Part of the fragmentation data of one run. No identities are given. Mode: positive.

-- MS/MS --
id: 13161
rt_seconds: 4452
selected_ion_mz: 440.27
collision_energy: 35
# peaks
241.17=0.82
263.15=0.73
289.01=0.19
314.22=0.21
376.09=0.90
381.06=0.26
381.70=0.54
388.96=0.41
423.32=1.00

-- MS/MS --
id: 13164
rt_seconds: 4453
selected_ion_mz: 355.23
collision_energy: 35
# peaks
225.14=0.05
311.29=0.06
313.92=0.35
337.33=1.00

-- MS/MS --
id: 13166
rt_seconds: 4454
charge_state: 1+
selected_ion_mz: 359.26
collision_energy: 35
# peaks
115.15=0.07
126.84=0.07
140.95=0.09
165.04=0.29
170.93=0.13
178.97=0.11
207.19=0.13
209.35=0.10
217.25=0.18
251.08=0.22
289.28=0.18
297.05=0.18
307.07=0.07
309.32=0.13
324.60=0.12
325.32=0.13
342.25=1.00
342.98=0.10

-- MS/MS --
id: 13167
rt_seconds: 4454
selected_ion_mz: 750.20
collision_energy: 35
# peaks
360.31=0.28
495.53=0.41
551.70=0.33
691.40=0.16
707.68=1.00
712.42=0.10
732.21=0.15
743.88=0.93

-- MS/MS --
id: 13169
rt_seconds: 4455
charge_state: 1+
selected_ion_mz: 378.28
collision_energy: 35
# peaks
113.07=0.19
135.24=0.05
141.06=0.08
149.23=0.29
174.90=0.11
216.76=0.14
275.06=0.37
277.20=0.08
289.14=0.34
306.22=0.17
318.32=0.11
320.03=0.23
337.05=0.24
342.83=0.55
360.33=1.00
361.31=0.23

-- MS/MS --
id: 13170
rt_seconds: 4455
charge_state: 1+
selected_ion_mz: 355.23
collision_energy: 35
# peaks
313.73=0.22
314.42=0.05
319.31=0.06
337.33=1.00

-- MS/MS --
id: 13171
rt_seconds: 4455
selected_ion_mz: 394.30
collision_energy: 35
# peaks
140.56=0.13
214.87=0.07
218.97=0.08
222.88=0.07
234.41=0.04
241.04=0.30
255.02=0.09
281.14=0.07
282.63=0.10
297.64=0.05
309.49=0.07
332.08=0.16
343.06=0.07
348.25=0.09
353.25=0.15
358.66=0.05
359.29=0.08
377.16=1.00

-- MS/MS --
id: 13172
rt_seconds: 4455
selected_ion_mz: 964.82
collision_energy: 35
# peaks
645.40=0.65
787.47=1.00

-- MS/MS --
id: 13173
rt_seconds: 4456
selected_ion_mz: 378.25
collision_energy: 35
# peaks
144.92=0.23
147.08=0.10
160.85=0.15
171.22=0.15
179.01=0.10
183.07=0.20
187.01=0.12
199.01=0.11
215.19=0.11
251.30=0.14
277.45=0.21
288.99=0.36
319.76=0.24
333.32=0.15
335.18=0.40
343.21=0.22
360.18=1.00
361.15=0.83

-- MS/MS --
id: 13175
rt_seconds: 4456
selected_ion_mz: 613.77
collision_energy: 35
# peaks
207.09=0.17
265.46=0.42
297.43=0.49
385.13=0.38
425.07=0.10
473.37=0.52
596.55=1.00

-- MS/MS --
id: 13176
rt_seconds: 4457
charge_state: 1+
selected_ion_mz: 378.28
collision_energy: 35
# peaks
131.02=0.16
135.06=0.13
140.95=0.06
145.15=0.08
146.90=0.17
155.11=0.10
169.05=0.12
175.17=0.09
191.22=0.12
225.28=0.12
273.27=0.09
285.06=0.11
289.11=0.19
316.70=0.14
324.75=0.12
333.82=0.20
360.12=1.00
361.29=0.43

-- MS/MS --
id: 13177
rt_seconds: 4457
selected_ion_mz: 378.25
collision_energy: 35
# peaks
124.93=0.19
127.11=0.43
133.29=0.26
135.24=0.26
149.14=0.52
164.72=0.44
169.10=0.43
181.12=0.31
225.07=0.34
253.16=0.34
277.45=0.18
289.26=0.22
297.20=0.16
304.30=0.18
308.25=0.16
318.21=0.24
360.30=1.00
361.14=0.51

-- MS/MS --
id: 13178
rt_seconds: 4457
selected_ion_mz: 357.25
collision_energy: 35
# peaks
160.78=0.06
162.49=0.04
187.14=0.16
240.55=0.05
244.31=0.05
245.43=0.17
262.87=0.06
303.11=0.05
310.95=0.08
313.96=0.05
315.67=0.09
321.40=0.05
339.11=1.00

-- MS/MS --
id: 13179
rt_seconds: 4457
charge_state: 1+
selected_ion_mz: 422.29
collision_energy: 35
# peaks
132.92=0.15
143.15=0.29
187.28=0.19
195.22=0.20
211.18=0.22
227.26=0.15
280.97=0.25
298.98=0.26
319.16=0.24
337.34=1.00
343.26=0.16
355.58=0.32
362.55=0.19
372.25=0.47
377.42=0.31
390.97=0.37
404.26=0.36
405.14=0.44

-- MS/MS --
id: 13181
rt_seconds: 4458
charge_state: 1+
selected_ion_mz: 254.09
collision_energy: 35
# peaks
85.05=0.12
124.08=0.19
133.04=0.07
147.28=0.12
151.14=0.14
152.08=0.53
168.10=0.16
169.06=0.10
171.03=0.19
176.14=0.13
183.13=0.07
191.08=0.26
193.98=0.07
209.19=0.15
226.13=0.11
236.19=0.34
240.14=0.07
254.18=1.00

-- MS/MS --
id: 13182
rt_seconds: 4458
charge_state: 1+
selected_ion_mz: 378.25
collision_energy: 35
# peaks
123.03=0.16
140.97=0.48
165.06=0.37
199.39=0.25
241.15=0.17
245.47=0.33
249.27=0.48
253.38=0.44
267.23=0.13
272.22=0.42
295.24=0.45
342.04=0.23
342.94=0.56
360.23=1.00
361.01=0.93
368.76=0.17

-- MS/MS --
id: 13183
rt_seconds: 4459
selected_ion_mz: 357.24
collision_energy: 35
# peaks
229.25=0.06
245.43=0.05
339.31=1.00
348.03=0.07

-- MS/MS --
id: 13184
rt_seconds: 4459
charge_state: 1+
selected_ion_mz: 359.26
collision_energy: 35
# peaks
121.00=0.06
126.82=0.08
133.03=0.12
151.31=0.14
207.23=0.12
209.22=0.14
211.33=0.10
223.15=0.17
235.51=0.15
247.14=0.06
252.00=0.08
266.09=0.06
275.39=0.20
288.32=0.07
293.35=0.09
324.37=0.22
325.26=0.11
342.45=1.00

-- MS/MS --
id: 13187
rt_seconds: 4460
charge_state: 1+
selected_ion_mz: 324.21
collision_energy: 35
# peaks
212.18=0.06
268.14=1.00

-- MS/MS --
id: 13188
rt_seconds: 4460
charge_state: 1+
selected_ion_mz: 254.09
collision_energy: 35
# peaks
126.88=0.12
151.01=1.00
152.01=0.77
167.17=0.06
174.21=0.07
186.30=0.07
197.19=0.08
239.14=0.36
252.33=0.23
254.22=0.32

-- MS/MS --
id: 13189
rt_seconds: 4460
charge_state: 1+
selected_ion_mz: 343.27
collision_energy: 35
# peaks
325.23=1.00

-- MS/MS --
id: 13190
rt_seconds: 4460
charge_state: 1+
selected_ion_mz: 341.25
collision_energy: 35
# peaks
247.35=0.06
283.23=0.04
305.19=0.06
323.30=1.00

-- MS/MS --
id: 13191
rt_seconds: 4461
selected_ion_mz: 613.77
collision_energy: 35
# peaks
441.20=1.00
465.69=0.93
563.93=0.63

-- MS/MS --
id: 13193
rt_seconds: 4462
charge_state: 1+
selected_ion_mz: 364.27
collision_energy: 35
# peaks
109.23=0.46
120.98=0.32
148.70=0.36
155.06=1.00
172.18=0.24
191.00=0.18
194.06=0.30
215.01=0.54
219.18=0.54
226.93=0.29
247.01=0.33
293.29=0.36
295.12=0.60
300.97=0.25
328.29=0.36
346.19=0.57
347.18=0.97
354.89=0.46

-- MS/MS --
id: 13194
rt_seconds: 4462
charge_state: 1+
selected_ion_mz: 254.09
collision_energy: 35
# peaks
116.56=0.33
150.86=1.00
152.02=0.97
153.03=0.22
159.04=0.17
171.05=0.11
193.34=0.09
198.19=0.23
215.27=0.06
226.16=0.56
254.20=0.77

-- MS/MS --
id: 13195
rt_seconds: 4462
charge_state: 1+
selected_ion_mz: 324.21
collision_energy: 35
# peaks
212.24=0.08
268.17=1.00

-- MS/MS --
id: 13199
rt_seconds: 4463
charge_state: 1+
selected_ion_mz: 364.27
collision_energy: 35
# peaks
113.04=0.18
118.74=0.21
121.06=0.33
122.69=0.20
135.27=0.27
137.13=0.14
138.98=0.17
149.16=0.09
152.90=0.17
167.04=0.12
183.01=0.23
216.90=0.21
267.37=1.00
302.14=0.13
321.45=0.19
328.13=0.20
329.12=0.25
346.00=0.97

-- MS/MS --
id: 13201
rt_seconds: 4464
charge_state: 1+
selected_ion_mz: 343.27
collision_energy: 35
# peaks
325.34=1.00

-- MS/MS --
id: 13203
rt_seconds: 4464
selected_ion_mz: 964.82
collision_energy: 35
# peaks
848.73=1.00
861.42=1.00

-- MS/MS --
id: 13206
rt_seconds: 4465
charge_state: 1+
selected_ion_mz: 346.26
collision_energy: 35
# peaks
159.06=0.22
183.18=0.17
221.23=0.22
225.17=0.24
227.32=0.44
235.16=0.55
241.08=0.18
247.10=0.20
252.97=0.18
275.19=0.40
279.15=0.23
293.26=0.46
297.18=0.55
304.93=0.29
310.55=0.51
311.16=0.53
328.31=1.00
329.26=0.35

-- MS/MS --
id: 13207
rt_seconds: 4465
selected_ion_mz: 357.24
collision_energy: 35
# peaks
188.90=0.07
298.72=0.07
333.36=0.08
339.32=1.00

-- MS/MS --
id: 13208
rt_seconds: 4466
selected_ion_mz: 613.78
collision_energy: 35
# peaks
594.94=0.69
595.78=1.00
596.70=0.37

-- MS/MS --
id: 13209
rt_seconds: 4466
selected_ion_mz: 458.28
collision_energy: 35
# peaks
147.33=0.28
167.46=0.49
184.77=0.16
205.36=0.12
265.10=0.27
402.14=0.21
422.67=1.00
439.93=0.97
450.34=0.52

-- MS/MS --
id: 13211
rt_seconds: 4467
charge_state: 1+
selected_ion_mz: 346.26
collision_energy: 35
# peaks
132.77=0.09
140.52=0.04
169.07=0.08
193.06=0.36
199.03=0.06
217.35=0.06
219.28=0.27
221.13=0.45
227.05=0.18
233.33=0.16
234.89=0.06
241.06=0.20
253.21=0.35
275.35=0.05
297.18=0.15
311.05=0.26
318.66=0.05
328.37=1.00

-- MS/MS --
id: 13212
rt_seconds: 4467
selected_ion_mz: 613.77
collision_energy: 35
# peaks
341.40=0.28
367.18=0.35
383.63=0.28
425.30=0.34
447.22=0.40
454.91=0.38
457.00=0.15
465.51=0.58
473.58=0.37
529.66=0.22
556.56=0.91
566.68=0.69
569.47=0.28
577.65=1.00
595.44=0.50
596.35=0.22
613.90=0.19

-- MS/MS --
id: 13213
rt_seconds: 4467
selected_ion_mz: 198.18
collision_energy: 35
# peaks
78.96=0.12
81.09=0.38
83.04=0.32
86.23=0.13
93.03=0.42
95.09=0.72
97.01=0.83
107.02=0.46
109.14=0.15
111.03=0.39
114.06=0.71
121.09=1.00
123.83=0.16
126.00=0.17
128.12=0.09
140.26=0.11
162.18=0.76
180.03=0.23

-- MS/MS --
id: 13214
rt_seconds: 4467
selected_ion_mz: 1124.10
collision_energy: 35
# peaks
754.04=0.74
932.28=1.00

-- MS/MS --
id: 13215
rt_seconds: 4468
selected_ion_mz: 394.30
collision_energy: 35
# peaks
172.41=0.94
199.31=0.46
200.16=0.85
264.99=1.00
289.87=0.31
295.22=0.63
311.18=0.69
353.01=0.92
357.84=0.42
366.21=0.23

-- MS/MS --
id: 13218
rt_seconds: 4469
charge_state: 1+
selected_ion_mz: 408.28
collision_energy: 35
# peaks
215.28=0.29
249.31=0.11
261.94=0.13
265.25=0.07
298.02=0.30
332.30=0.12
390.15=1.00
390.91=0.24

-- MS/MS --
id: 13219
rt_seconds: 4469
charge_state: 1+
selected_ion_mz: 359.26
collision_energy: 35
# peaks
162.24=0.09
175.03=0.06
201.11=0.06
224.54=0.06
226.01=0.05
227.30=0.04
245.14=0.10
247.34=0.10
251.43=0.31
296.36=0.09
310.16=0.07
323.33=0.09
341.28=1.00

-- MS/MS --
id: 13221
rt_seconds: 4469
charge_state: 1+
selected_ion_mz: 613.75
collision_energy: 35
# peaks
296.81=0.15
372.01=0.22
423.16=0.53
495.32=0.20
551.49=0.19
595.21=0.21
595.82=1.00

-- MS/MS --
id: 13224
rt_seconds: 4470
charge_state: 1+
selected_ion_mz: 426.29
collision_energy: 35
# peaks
135.18=0.26
158.94=0.97
162.86=0.44
175.33=0.16
189.29=0.44
218.46=0.58
221.06=0.26
223.27=0.33
243.31=0.18
295.36=0.28
304.19=0.77
336.32=0.52
349.27=0.43
358.72=0.20
359.39=0.53
395.48=0.32
408.36=1.00
409.32=0.94

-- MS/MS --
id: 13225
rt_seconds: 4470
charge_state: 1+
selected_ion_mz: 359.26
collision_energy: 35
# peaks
164.99=0.05
247.02=0.06
251.17=0.32
261.30=0.08
265.19=0.09
312.55=0.04
341.34=1.00

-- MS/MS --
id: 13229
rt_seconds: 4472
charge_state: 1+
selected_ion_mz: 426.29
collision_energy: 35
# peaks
123.14=0.35
160.87=0.06
180.96=0.07
189.24=0.11
242.93=0.10
266.92=0.07
281.37=0.10
331.11=0.16
332.07=0.07
339.36=0.17
344.92=0.11
367.98=0.17
377.06=0.09
390.53=0.33
395.32=0.05
408.12=1.00
409.19=0.75

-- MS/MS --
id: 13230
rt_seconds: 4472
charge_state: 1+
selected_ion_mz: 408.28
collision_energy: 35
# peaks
156.92=0.09
181.37=0.09
241.30=0.05
265.40=0.08
286.98=0.05
312.92=0.06
323.30=0.10
337.40=0.08
341.29=0.05
345.06=0.15
347.23=0.08
355.35=0.07
359.31=0.04
366.55=0.08
367.30=0.10
377.20=0.17
390.43=1.00
391.35=0.07

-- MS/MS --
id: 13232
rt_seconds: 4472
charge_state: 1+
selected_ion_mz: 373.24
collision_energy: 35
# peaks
172.88=0.05
185.12=0.12
205.16=0.05
211.12=0.05
229.01=0.11
279.53=0.10
281.23=0.29
313.31=0.16
331.08=0.08
332.95=0.10
337.53=0.14
355.18=1.00
355.99=0.04

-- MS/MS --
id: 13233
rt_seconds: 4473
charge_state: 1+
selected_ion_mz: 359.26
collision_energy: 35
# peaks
251.40=0.07
313.22=0.11
315.19=0.04
341.32=1.00

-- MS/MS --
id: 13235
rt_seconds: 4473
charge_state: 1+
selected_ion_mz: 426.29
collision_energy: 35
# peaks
139.21=0.10
148.99=0.24
190.99=0.17
262.15=0.11
263.13=0.10
281.47=0.05
296.15=0.23
332.10=0.05
351.52=0.23
365.38=0.10
372.38=0.13
374.44=0.06
381.19=0.11
385.73=0.20
389.35=0.07
391.15=0.27
408.30=1.00
408.99=0.15

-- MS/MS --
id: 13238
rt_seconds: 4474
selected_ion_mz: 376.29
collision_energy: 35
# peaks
123.00=0.09
155.09=0.14
211.22=0.23
282.81=0.18
293.35=0.06
300.32=0.20
325.35=0.20
341.28=1.00
358.38=0.22
359.16=0.31

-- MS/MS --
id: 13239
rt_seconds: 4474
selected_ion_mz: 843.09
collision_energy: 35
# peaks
444.27=1.00
835.06=0.80

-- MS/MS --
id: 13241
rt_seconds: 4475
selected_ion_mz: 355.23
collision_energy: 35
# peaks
135.17=0.05
261.36=0.06
313.74=0.26
337.25=1.00

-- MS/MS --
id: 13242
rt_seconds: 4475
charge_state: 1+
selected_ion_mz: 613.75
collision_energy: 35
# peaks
221.91=1.00
299.01=0.38
327.11=0.29
439.62=0.35
460.31=0.35
529.34=0.66
534.62=0.43
569.98=0.55
595.14=0.34

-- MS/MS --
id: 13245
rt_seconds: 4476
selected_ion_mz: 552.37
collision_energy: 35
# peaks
269.37=0.16
315.65=0.22
353.06=0.15
435.17=0.61
481.12=0.07
483.26=0.47
507.49=0.12
517.18=0.11
533.60=0.25
535.46=1.00

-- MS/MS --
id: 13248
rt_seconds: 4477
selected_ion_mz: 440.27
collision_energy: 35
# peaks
133.35=0.12
212.04=0.19
213.17=0.08
215.31=0.12
229.27=0.14
250.92=0.14
293.02=0.38
301.42=0.09
337.44=0.22
346.37=0.41
351.48=0.25
354.26=0.28
380.37=0.32
381.45=0.50
394.28=0.71
404.68=0.12
422.24=1.00
423.27=0.09

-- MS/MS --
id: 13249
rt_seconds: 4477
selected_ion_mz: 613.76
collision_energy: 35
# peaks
291.27=0.65
338.07=0.25
383.51=0.23
396.85=0.44
436.25=1.00

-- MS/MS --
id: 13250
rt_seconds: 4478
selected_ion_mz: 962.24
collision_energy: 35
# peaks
456.21=1.00

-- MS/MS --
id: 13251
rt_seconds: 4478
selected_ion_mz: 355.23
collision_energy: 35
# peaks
131.01=0.07
159.12=0.05
173.32=0.07
193.10=0.09
203.15=0.05
225.30=0.18
241.22=0.10
313.77=0.36
337.35=1.00

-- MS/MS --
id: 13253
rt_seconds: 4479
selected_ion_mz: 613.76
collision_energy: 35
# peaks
216.41=0.39
263.20=0.35
268.94=0.21
309.22=0.12
348.11=0.12
365.03=0.17
455.10=0.40
524.57=0.36
567.49=0.30
571.91=0.36
579.44=0.38
584.96=0.58
595.58=1.00
596.20=0.42

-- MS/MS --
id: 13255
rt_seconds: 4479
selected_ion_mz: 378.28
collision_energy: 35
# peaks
139.28=0.34
144.93=0.45
147.08=0.20
149.15=0.19
169.01=0.20
175.25=0.18
279.35=0.41
289.01=0.20
295.73=0.27
301.10=0.20
304.47=0.32
308.57=0.22
320.40=0.36
337.42=0.38
343.38=0.26
356.25=0.62
360.07=0.75
361.27=1.00

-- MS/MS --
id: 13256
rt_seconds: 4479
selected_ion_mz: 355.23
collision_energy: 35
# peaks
175.08=0.06
182.34=0.05
261.36=0.04
269.00=0.09
313.81=0.49
314.53=0.05
327.30=0.06
337.25=1.00
351.29=0.04

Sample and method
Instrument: LTQ-FT (Thermo Fisher Scientific)
Sample: blank injection
Project: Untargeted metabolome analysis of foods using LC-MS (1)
